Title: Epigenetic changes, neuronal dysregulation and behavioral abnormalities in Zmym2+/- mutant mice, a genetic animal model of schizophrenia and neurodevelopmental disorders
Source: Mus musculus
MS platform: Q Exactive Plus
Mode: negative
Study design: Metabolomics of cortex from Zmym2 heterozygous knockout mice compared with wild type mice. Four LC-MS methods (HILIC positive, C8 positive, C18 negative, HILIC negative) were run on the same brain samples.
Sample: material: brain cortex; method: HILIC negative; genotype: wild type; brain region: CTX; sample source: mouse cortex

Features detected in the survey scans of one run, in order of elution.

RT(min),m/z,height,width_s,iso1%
9.41,89.024,1.4e6,3,-
9.42,121.030,1.7e5,8,-
9.42,172.951,1.3e5,6,-
9.42,122.976,5.6e5,2,-
9.43,76.970,1.2e6,1,-
9.44,122.976,5.2e5,1,-
9.46,94.981,1.5e6,1,-
9.46,76.970,1.4e6,2,-
9.46,78.959,4.7e5,2,-
9.46,96.960,2.1e5,1,-
9.46,328.047,1.5e5,6,24
9.46,172.951,1.4e5,6,-
9.46,172.951,1.4e5,8,-
9.46,73.030,2.6e5,3,5
9.47,76.970,1.3e6,2,-
9.48,130.087,1.7e5,9,-
9.49,122.976,6.4e5,2,-
9.49,78.959,4.7e5,3,-
9.49,140.986,1.3e5,3,-
9.50,172.966,1.5e5,5,-
9.50,94.981,1.5e6,5,-
9.50,76.970,1.4e6,1,-
9.50,73.030,2.6e5,3,-
9.52,78.959,4.3e5,2,-
9.53,76.970,1.4e6,3,-
9.55,96.960,2.0e5,3,-
9.56,141.017,4.1e5,68,-
9.56,73.030,2.5e5,4,-
9.56,122.976,5.9e5,4,-
9.56,96.976,1.8e5,4,-
9.57,94.981,1.6e6,3,-
9.58,96.960,1.9e5,1,-
9.58,121.030,1.6e5,4,-
9.58,140.986,1.4e5,2,-
9.58,112.052,4.5e5,12,-
9.59,122.976,5.8e5,1,-
9.59,130.087,1.7e5,2,-
9.60,73.030,2.2e5,1,-
9.61,136.937,2.2e5,16,-
9.61,172.950,1.6e5,5,-
9.61,154.941,1.3e5,10,-
9.63,89.024,1.4e6,10,-
9.63,122.976,5.7e5,4,-
9.63,73.030,2.5e5,4,-
9.63,121.030,1.6e5,6,-
9.63,172.951,1.4e5,6,-
9.64,78.959,4.2e5,3,-
9.64,172.966,1.5e5,11,-
9.64,96.976,1.9e5,14,-
9.66,155.947,1.5e6,1,-
9.67,76.970,1.6e6,2,-
9.68,78.959,4.1e5,1,-
9.68,286.057,1.9e5,6,19
9.68,399.011,4.2e5,6,-
9.68,136.937,1.9e5,2,-
9.71,78.959,5.2e5,3,-
9.71,73.030,2.7e5,3,-
9.71,136.937,2.0e5,1,-
9.71,172.952,1.4e5,2,-
9.71,96.970,4.5e5,3,-
9.71,96.960,2.2e5,4,-
9.71,121.030,1.6e5,3,-
9.74,122.976,5.6e5,5,-
9.74,369.000,5.0e5,5,10
9.74,154.943,2.6e5,3,-
9.74,172.952,1.6e5,3,-
9.74,172.950,1.6e5,10,-
9.74,73.030,2.5e5,2,-
9.74,136.937,2.2e5,4,-
9.74,140.987,1.5e5,10,-
9.75,78.959,4.7e5,4,-
9.76,130.088,1.8e5,15,-
9.78,76.970,1.6e6,1,-
9.78,96.970,4.9e5,6,-
9.78,73.030,2.6e5,2,-
9.78,172.966,1.5e5,6,-
9.78,112.052,5.5e5,7,-
9.78,88.988,4.3e5,7,-
9.78,96.960,2.1e5,2,-
9.78,140.987,1.7e5,7,-
9.78,110.025,1.7e5,3,-
9.78,128.036,1.4e5,6,-
9.79,240.052,1.6e6,5,12
9.79,320.063,8.3e5,5,14
9.79,284.042,1.4e5,5,-
9.79,340.994,1.3e5,5,-
9.79,241.012,1.4e5,5,-
9.80,88.988,4.2e5,3,-
9.80,89.024,1.3e6,5,-
9.80,73.030,2.7e5,1,-
9.81,94.981,1.6e6,4,-
9.81,76.970,1.5e6,4,-
9.81,78.959,4.2e5,1,-
9.81,376.946,2.4e5,6,-
9.81,360.971,2.2e5,6,11
9.82,122.976,6.1e5,2,-
9.82,96.960,2.5e5,2,-
9.83,78.959,4.1e5,2,-
9.83,154.942,1.3e5,2,-
9.84,122.976,5.7e5,3,4
9.84,306.077,1.8e5,123,-
9.85,89.024,1.3e6,4,-
9.86,156.944,1.1e6,6,-
9.86,172.950,1.5e5,8,-
9.87,136.937,2.3e5,6,-
9.87,94.981,1.5e6,2,-
9.87,78.959,3.9e5,2,-
9.89,89.024,1.3e6,3,-
9.89,96.960,2.2e5,4,-
9.89,130.087,1.7e5,7,-
9.90,140.986,1.5e5,1,-
9.90,76.970,1.4e6,2,-
9.91,96.960,2.2e5,1,-
9.92,76.970,1.4e6,1,-
9.92,78.959,3.6e5,4,-
9.92,136.937,2.3e5,8,-
9.93,172.951,1.6e5,9,-
9.94,122.976,5.8e5,7,-
9.94,73.030,2.7e5,4,-
9.95,96.960,2.4e5,2,-
9.95,76.970,1.5e6,5,-
9.95,94.981,1.5e6,2,-
9.95,78.959,3.7e5,1,-
9.96,96.970,2.9e5,9,5
9.96,172.964,1.8e5,2,-
9.97,89.024,1.3e6,5,-
9.97,96.977,1.6e5,1,-
9.98,96.960,2.6e5,4,-
9.98,140.987,1.7e5,10,-
9.99,94.981,1.5e6,2,-
9.99,78.959,3.7e5,3,-
9.99,73.030,2.5e5,3,-
9.99,172.966,1.6e5,9,-
10.00,130.087,1.8e5,6,-
10.01,172.951,1.6e5,12,-
10.01,154.941,1.3e5,8,-
10.01,121.030,1.7e5,28,-
10.02,76.970,1.4e6,4,-
10.02,136.937,2.0e5,1,-
10.04,94.981,1.6e6,2,-
10.04,122.976,5.0e5,1,-
10.06,96.960,2.4e5,3,-
10.06,94.981,1.4e6,1,-
10.06,78.959,3.2e5,4,-
10.07,130.087,1.6e5,2,-
10.08,94.981,1.6e6,2,-
10.08,136.937,2.3e5,6,-
10.09,96.960,2.5e5,3,-
10.09,122.976,5.6e5,4,-
10.09,172.950,1.5e5,5,-
10.11,94.981,1.5e6,1,-
10.11,89.024,1.5e6,13,-
10.12,76.970,1.4e6,2,-
10.13,94.981,1.5e6,2,-
10.13,122.976,5.1e5,2,-
10.14,112.052,4.4e5,10,-
10.14,136.937,2.2e5,5,-
10.15,96.960,2.4e5,3,-
10.16,130.087,1.6e5,8,-
10.17,172.951,1.5e5,9,-
10.17,122.976,5.0e5,3,-
10.19,78.959,3.0e5,5,-
10.19,96.970,2.3e5,2,-
10.19,96.976,1.9e5,12,-
10.20,94.981,1.5e6,3,-
10.22,96.960,2.7e5,3,-
10.22,73.030,2.6e5,2,-
10.22,155.002,1.3e5,14,-
10.23,76.970,1.5e6,3,-
10.23,121.030,1.5e5,2,-
10.24,96.970,2.5e5,3,-
10.25,89.024,1.3e6,2,-
10.25,130.087,1.4e5,2,-
10.26,136.937,2.9e5,6,-
10.26,73.030,2.2e5,1,-
10.26,78.959,3.0e5,4,-
10.26,140.987,1.9e5,22,-
10.27,96.960,3.0e5,2,-
10.28,122.976,5.8e5,8,3
10.28,78.959,2.9e5,2,-
10.28,96.970,2.5e5,2,-
10.28,172.951,1.8e5,16,-
10.28,172.952,1.6e5,6,-
10.28,96.960,2.6e5,1,-
10.28,130.087,1.6e5,2,-
10.28,121.030,1.4e5,13,-
10.29,419.089,2.0e5,7,25
10.30,73.030,2.3e5,2,5
10.30,172.964,1.7e5,9,-
10.30,96.970,2.2e5,3,-
10.31,94.981,1.3e6,2,-
10.31,130.087,1.8e5,2,-
10.31,89.024,1.4e6,3,-
10.32,96.960,2.8e5,8,-
10.34,89.024,1.4e6,3,-
10.35,96.976,1.8e5,5,-
10.35,94.981,1.5e6,2,-
10.36,130.087,1.5e5,3,-
10.36,76.970,1.5e6,9,-
10.38,89.024,1.3e6,4,-
10.39,172.951,1.5e5,3,-
10.40,122.976,5.3e5,6,-
10.42,78.959,2.6e5,3,-
10.42,130.087,1.7e5,3,-
10.43,136.937,2.5e5,8,-
10.44,172.951,1.6e5,4,-
10.44,73.030,2.5e5,2,-
10.44,172.966,1.8e5,29,-
10.45,156.944,1.4e6,20,-
10.45,89.024,1.3e6,3,-
10.45,130.087,1.7e5,7,-
10.45,96.970,2.5e5,6,-
10.45,73.030,2.3e5,1,-
10.46,96.960,2.9e5,3,-
10.47,122.976,5.0e5,2,-
10.47,172.951,1.7e5,12,-
10.48,172.952,1.8e5,3,-
10.49,73.030,2.4e5,2,-
10.50,96.970,2.3e5,2,-
10.51,112.052,4.2e5,20,-
10.51,419.089,2.2e5,9,-
10.52,96.976,1.7e5,6,-
10.53,122.976,5.0e5,4,3
10.53,78.959,2.8e5,3,-
10.53,155.002,1.3e5,1,-
10.53,96.970,2.3e5,3,-
10.54,121.030,1.4e5,18,-
10.55,78.959,2.6e5,2,-
10.56,73.030,2.5e5,4,-
10.56,140.987,2.2e5,9,-
10.57,89.024,1.4e6,5,-
10.57,94.981,1.4e6,1,-
10.57,156.944,1.3e6,6,-
10.57,130.087,1.5e5,2,-
10.59,96.970,2.3e5,1,-
10.59,73.030,2.2e5,2,-
10.59,122.976,5.1e5,3,-
10.59,96.960,2.9e5,8,-
10.59,154.942,1.4e5,7,-
10.59,89.024,1.2e6,2,-
10.59,136.937,2.8e5,4,-
10.60,130.087,1.6e5,3,-
10.61,96.970,2.3e5,5,-
10.61,172.966,1.9e5,34,-
10.61,154.954,1.3e5,7,-
10.62,73.030,2.3e5,2,5
10.63,172.951,1.7e5,4,-
10.64,76.970,1.5e6,3,-
10.64,156.944,1.4e6,5,-
10.64,73.030,2.3e5,3,-
10.64,172.964,1.9e5,3,-
10.65,78.959,2.6e5,6,-
10.65,140.987,1.9e5,2,-
10.66,76.970,1.3e6,2,-
10.66,172.951,1.8e5,5,-
10.67,89.024,1.3e6,4,-
10.69,96.970,2.3e5,3,-
10.69,172.951,1.8e5,6,-
10.69,173.009,1.2e5,8,-
10.69,73.030,2.5e5,2,-
10.69,94.981,1.4e6,2,-
10.69,89.024,1.3e6,2,-
10.71,122.976,5.4e5,6,-
10.71,96.960,3.2e5,9,-
10.72,73.030,2.2e5,2,-
10.73,76.970,1.5e6,1,-
10.73,89.024,1.3e6,2,-
10.73,96.970,2.2e5,1,-
10.74,122.976,4.6e5,1,5
10.74,156.944,1.4e6,15,-
10.74,78.959,2.9e5,3,-
10.75,141.017,3.1e5,32,-
10.75,136.937,2.7e5,7,-
10.75,172.951,1.8e5,7,-
10.76,76.970,1.4e6,3,-
10.76,89.024,1.3e6,2,-
10.76,73.030,2.4e5,1,-
10.78,136.937,2.7e5,7,-
10.79,172.951,1.9e5,9,-
10.79,96.970,2.1e5,3,-
10.81,96.970,2.4e5,1,-
10.81,122.976,4.6e5,2,-
10.83,94.981,1.5e6,4,-
10.83,76.970,1.4e6,2,-
10.83,122.976,3.9e5,1,-
10.84,73.030,2.3e5,3,-
10.84,96.970,2.2e5,2,-
10.87,94.981,1.5e6,1,-
10.87,122.976,4.4e5,1,-
10.87,96.970,2.2e5,3,-
10.88,89.024,1.3e6,7,-
10.89,76.970,1.3e6,4,-
10.90,94.981,1.4e6,2,-
10.90,136.937,2.6e5,2,-
10.90,172.951,1.8e5,6,-
10.90,130.087,1.5e5,16,-
10.91,96.970,2.1e5,2,-
10.92,78.959,2.7e5,7,-
10.92,94.981,1.5e6,2,-
10.92,136.937,3.0e5,11,-
10.92,73.030,2.2e5,2,-
10.93,180.982,5.2e5,214,-
10.93,163.986,2.2e5,36,-
10.93,172.737,1.4e5,159,-
10.93,122.976,5.1e5,3,-
10.94,172.951,1.8e5,7,-
10.94,94.981,1.5e6,2,-
10.95,76.970,1.4e6,1,-
10.96,89.024,1.2e6,4,-
10.96,122.976,4.4e5,2,-
10.96,73.030,2.1e5,3,-
10.97,156.944,1.4e6,7,-
10.98,76.970,1.5e6,3,-
10.98,94.981,1.6e6,1,-
10.98,89.024,1.2e6,1,-
10.99,535.085,2.1e5,7,38
11.00,122.976,4.4e5,2,4
11.00,96.970,2.2e5,1,-
11.01,73.030,2.3e5,2,-
11.01,154.941,1.6e5,14,-
11.02,122.976,4.4e5,1,-
11.02,96.970,1.8e5,2,-
11.03,76.970,1.3e6,2,-
11.03,172.951,2.1e5,8,-
11.04,89.024,1.3e6,4,-
11.05,96.970,1.8e5,1,-
11.05,73.030,2.0e5,2,-
11.05,172.952,1.9e5,2,-
11.05,172.951,1.9e5,8,-
11.06,122.976,4.3e5,2,4
11.07,89.024,1.3e6,2,5
11.07,73.030,2.0e5,1,-
11.07,96.977,1.4e5,1,-
11.08,120.022,1.7e5,3,-
11.08,76.970,1.4e6,7,-
11.09,122.976,4.4e5,3,-
11.09,96.960,3.7e5,15,-
11.09,88.988,3.4e5,78,-
11.09,140.987,2.6e5,37,-
11.09,78.959,2.4e5,2,-
11.09,73.030,2.0e5,1,-
11.10,89.024,1.2e6,1,-
11.11,120.022,3.0e5,2,-
11.11,73.030,2.3e5,2,-
11.11,156.944,1.5e6,26,-
11.11,136.937,2.9e5,6,-
11.11,172.951,2.0e5,4,-
11.12,122.976,4.2e5,2,-
11.13,89.024,1.3e6,2,-
11.13,196.053,1.6e5,6,18
11.13,120.022,3.9e5,3,-
11.15,329.031,2.5e5,6,25
11.15,130.087,1.7e5,6,-
11.15,96.970,2.1e5,3,-
11.16,89.024,1.4e6,2,-
11.16,120.022,2.6e5,2,-
11.17,198.955,1.7e5,179,-
11.18,122.976,4.0e5,1,-
11.18,96.970,1.8e5,1,-
11.19,505.989,2.1e5,7,-
11.19,76.970,1.5e6,4,-
11.19,89.024,1.4e6,1,-
11.19,78.959,2.5e5,2,-
11.20,96.970,2.1e5,1,10
11.20,122.976,3.9e5,2,-
11.20,96.960,3.4e5,6,-
11.20,73.030,2.0e5,3,-
11.21,89.024,1.2e6,1,-
11.22,73.030,2.2e5,2,-
11.22,122.976,4.5e5,2,-
11.23,88.988,4.1e5,23,-
11.23,136.937,3.2e5,3,-
11.23,96.970,2.1e5,2,-
11.24,130.087,1.4e5,3,-
11.24,89.024,1.3e6,5,-
11.25,78.959,2.5e5,9,-
11.26,141.017,2.6e5,286,-
11.26,154.954,1.4e5,17,-
11.26,96.960,3.3e5,2,-
11.26,73.030,2.1e5,5,-
11.27,136.937,3.2e5,10,-
11.27,96.970,1.8e5,3,-
11.28,172.966,2.0e5,18,-
11.29,130.087,1.6e5,13,-
11.30,122.976,4.2e5,5,-
11.31,96.970,1.9e5,1,-
11.31,89.024,1.3e6,1,-
11.32,140.987,2.6e5,3,-
11.32,96.970,2.2e5,3,-
11.33,172.964,2.1e5,7,-
11.33,94.981,1.5e6,2,-
11.35,172.950,2.0e5,14,-
11.35,122.976,3.5e5,3,-
11.35,73.030,2.0e5,2,-
11.36,89.024,1.3e6,3,-
11.36,76.970,1.3e6,1,-
11.38,89.024,1.3e6,1,-
11.40,122.976,4.0e5,4,-
11.40,96.970,2.1e5,4,-
11.41,89.024,1.4e6,9,-
